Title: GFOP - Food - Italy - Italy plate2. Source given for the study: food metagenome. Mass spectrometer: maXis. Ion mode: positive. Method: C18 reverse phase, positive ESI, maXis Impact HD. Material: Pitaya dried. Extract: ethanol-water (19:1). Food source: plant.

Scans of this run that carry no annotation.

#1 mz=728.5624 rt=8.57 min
97.1015  58
111.1157  78
184.0727  999
185.0777  46
307.3006  65
587.5400  805
588.5399  384
589.5432  73

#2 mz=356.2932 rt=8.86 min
61.0122  69
86.0975  103
98.9850  43
108.0806  109
121.0888  47
125.0001  311
184.0723  999
206.1916  176
234.2223  682
235.2214  113

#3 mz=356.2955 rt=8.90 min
86.0981  91
94.0648  46
108.0798  71
121.0890  105
124.9993  274
184.0723  999
206.1901  297
234.2221  737
235.2254  156

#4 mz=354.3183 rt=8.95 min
86.0951  47
108.0803  111
122.0993  46
125.0000  269
184.0732  999
206.1900  258
207.1938  72
208.2003  40
234.2227  676
235.2268  55

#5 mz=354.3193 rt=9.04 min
86.0965  40
94.0681  63
98.9852  42
108.0824  84
124.9996  229
184.0730  999
185.0799  49
206.1899  403
207.1951  84
234.2217  453
235.2243  45
340.3563  45

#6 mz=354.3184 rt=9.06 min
86.0971  43
108.0819  117
124.9987  179
184.0735  999
206.1906  377
207.1946  81
234.2222  415
235.2237  60

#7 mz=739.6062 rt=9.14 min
148.9962  58
184.0729  297
265.2493  112
306.2755  66
308.2934  119
339.2903  75
381.2966  482
382.3036  103
603.5356  999
604.5365  61

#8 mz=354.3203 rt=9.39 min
86.0969  60
108.0816  88
117.0733  60
124.9993  194
184.0731  999
206.1890  559
207.1922  80
208.2016  48
234.2209  206

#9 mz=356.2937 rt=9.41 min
86.0961  43
94.0639  79
98.9841  56
108.0819  95
125.0001  383
184.0729  999
185.0737  43
206.1909  593
207.1943  151
234.2205  211

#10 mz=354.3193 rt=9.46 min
86.0973  102
94.0654  45
108.0801  78
117.0730  41
124.9987  251
184.0423  45
184.0740  999
185.0754  74
206.1905  524
207.1940  93
208.2059  47
234.2219  171

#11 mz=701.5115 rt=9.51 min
184.0727  999
185.0768  69
575.5015  441
576.5075  179

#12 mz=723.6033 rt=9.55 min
148.9970  49
184.0729  226
575.5020  22
576.5118  11
587.5338  20
597.4843  37
598.4832  11
599.5011  45
600.5104  16
723.6004  999

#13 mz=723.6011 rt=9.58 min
148.9972  54
183.0420  11
184.0735  197
337.2755  10
576.5057  11
587.5408  29
597.4879  33
598.4826  15
599.5014  38
600.5004  11
723.6016  999

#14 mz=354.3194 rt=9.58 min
61.0125  46
108.0827  52
121.0885  43
124.9986  157
184.0734  999
206.1898  472
234.2198  138

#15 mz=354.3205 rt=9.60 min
61.0107  44
86.0977  76
94.0656  47
99.0609  51
108.0797  66
117.0718  58
124.9987  213
184.0735  999
185.0770  64
206.1891  492
207.1933  83
208.2089  50
234.2198  261
235.2250  68

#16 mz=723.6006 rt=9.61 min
148.9977  359
184.0727  999
337.2746  50
542.4967  42
575.5025  80
576.5054  84
587.5471  98
597.4842  182
598.4886  58
599.5058  258
600.5043  62
666.4822  55
723.6005  513

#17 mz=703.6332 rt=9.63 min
184.0731  999
185.0784  76
263.2381  60
313.2755  50
384.3260  86
401.3556  45
575.5028  412
576.5049  150
703.6310  429

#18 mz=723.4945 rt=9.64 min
124.9980  50
148.9980  380
184.0722  999
263.2384  54
467.2589  45
575.5018  124
587.5391  158
597.4849  158
598.4860  103
599.4980  222
600.5036  46
721.5814  342
723.5009  243

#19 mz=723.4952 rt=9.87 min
109.0992  62
135.1177  45
148.9976  502
184.0718  999
239.2353  58
337.2752  78
467.2532  91
575.5030  150
576.5166  70
577.5071  45
587.5445  109
597.4833  400
598.4889  166
599.5012  379
600.5059  166
601.5183  87
723.4969  429

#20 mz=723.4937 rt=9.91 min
109.0999  55
148.9964  551
184.0730  999
263.2361  156
337.2721  75
467.2455  86
575.5029  238
576.5125  106
577.5063  69
587.5374  190
597.4830  464
598.4886  137
599.5015  395
600.5028  221
601.5073  101
666.4825  67
721.4812  58
723.4943  593

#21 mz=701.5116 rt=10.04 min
95.0867  40
123.1174  64
183.0404  111
184.0727  999
185.0786  47
239.2388  56
263.2392  127
313.2769  50
337.2702  49
384.3250  41
575.5054  845
576.5065  323
577.5100  77
601.5117  40
603.5377  47

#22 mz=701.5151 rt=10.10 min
95.0857  60
137.1340  57
183.0390  59
184.0732  794
185.0766  55
239.2390  49
263.2412  49
313.2725  115
337.2748  69
575.5051  999
576.5090  441
577.5101  117
601.5200  59

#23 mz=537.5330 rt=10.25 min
203.0534  157
256.2657  106
281.2930  78
282.2790  999
283.2847  172
284.2920  122
299.3041  194
300.3095  59
309.1048  148
365.1648  111
499.2856  54

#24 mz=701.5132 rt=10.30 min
123.1195  42
135.1137  57
183.0431  55
184.0724  395
239.2344  87
245.2247  47
313.2713  112
337.2738  61
575.5027  999
576.5054  364
577.5074  80
603.5383  51

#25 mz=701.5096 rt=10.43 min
109.1026  65
123.1174  72
183.0428  87
184.0733  636
203.0505  55
239.2351  65
337.2785  51
575.5059  999
576.5058  478
577.5124  84
600.5129  66
603.5319  59

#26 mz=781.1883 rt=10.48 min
184.0733  999
185.0767  49
223.0628  74
285.0083  41
299.0601  56
301.0602  45
355.0714  100
356.0688  58
357.0663  130
359.0285  55
361.0256  53
781.1873  847

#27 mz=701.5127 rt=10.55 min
81.0707  47
183.0420  92
184.0734  412
203.0533  91
239.2383  67
263.2382  77
313.2728  169
337.2683  51
575.5021  999
576.5062  403
577.5039  88
603.5338  49

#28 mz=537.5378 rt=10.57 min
203.0548  195
208.2045  60
209.2086  57
256.2650  86
281.2930  100
282.2779  999
283.2822  218
299.3073  324
318.7896  62
336.8062  87
415.8016  54

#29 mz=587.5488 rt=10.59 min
558.0125  118
584.5821  54
587.5502  999

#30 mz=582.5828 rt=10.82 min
282.2732  97
298.3088  559
299.3124  136
308.2937  54
310.3090  135
311.2952  651
312.2962  100
313.3232  72
316.3315  66
558.0120  128
582.5815  999

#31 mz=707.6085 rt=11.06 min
203.0510  16
705.5294  9
705.5899  18
707.6061  999

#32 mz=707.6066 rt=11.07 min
203.0502  14
705.5947  37
707.6074  999

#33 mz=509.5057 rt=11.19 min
144.0800  50
226.2155  308
227.2208  90
253.2617  204
254.2484  734
255.2499  148
256.2539  62
271.2806  119
281.2980  99
282.2792  999
283.2787  193
299.3033  98
310.3088  281
311.3123  109
318.7946  53
334.8086  52
509.5055  58

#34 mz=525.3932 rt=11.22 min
190.9017  59
381.3287  48
522.5979  999
523.6013  733
525.3888  187

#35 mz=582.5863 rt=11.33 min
282.2809  40
283.2664  54
298.3105  695
299.3130  146
311.2958  587
312.2966  187
316.3223  69
558.0175  65
579.6611  114
580.6626  41
582.5832  999

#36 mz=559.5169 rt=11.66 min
557.5007  148
559.5154  999

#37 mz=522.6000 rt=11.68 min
381.3250  49
522.5960  999

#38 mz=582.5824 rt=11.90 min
270.2785  48
298.3114  760
299.3126  154
311.2966  496
312.2961  234
316.3173  79
579.6688  185
580.6099  57
582.5847  999

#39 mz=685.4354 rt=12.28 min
683.6157  19
685.4354  999

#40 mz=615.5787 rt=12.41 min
615.5806  999

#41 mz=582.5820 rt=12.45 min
298.3098  631
299.3138  196
311.2942  665
312.2975  81
316.3197  54
579.4935  184
579.6630  202
580.4990  78
580.5880  62
582.5814  999

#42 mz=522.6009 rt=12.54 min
298.3441  50
522.5981  999

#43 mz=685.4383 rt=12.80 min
683.6315  38
685.4340  999

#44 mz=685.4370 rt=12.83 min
685.4357  999
685.5955  32
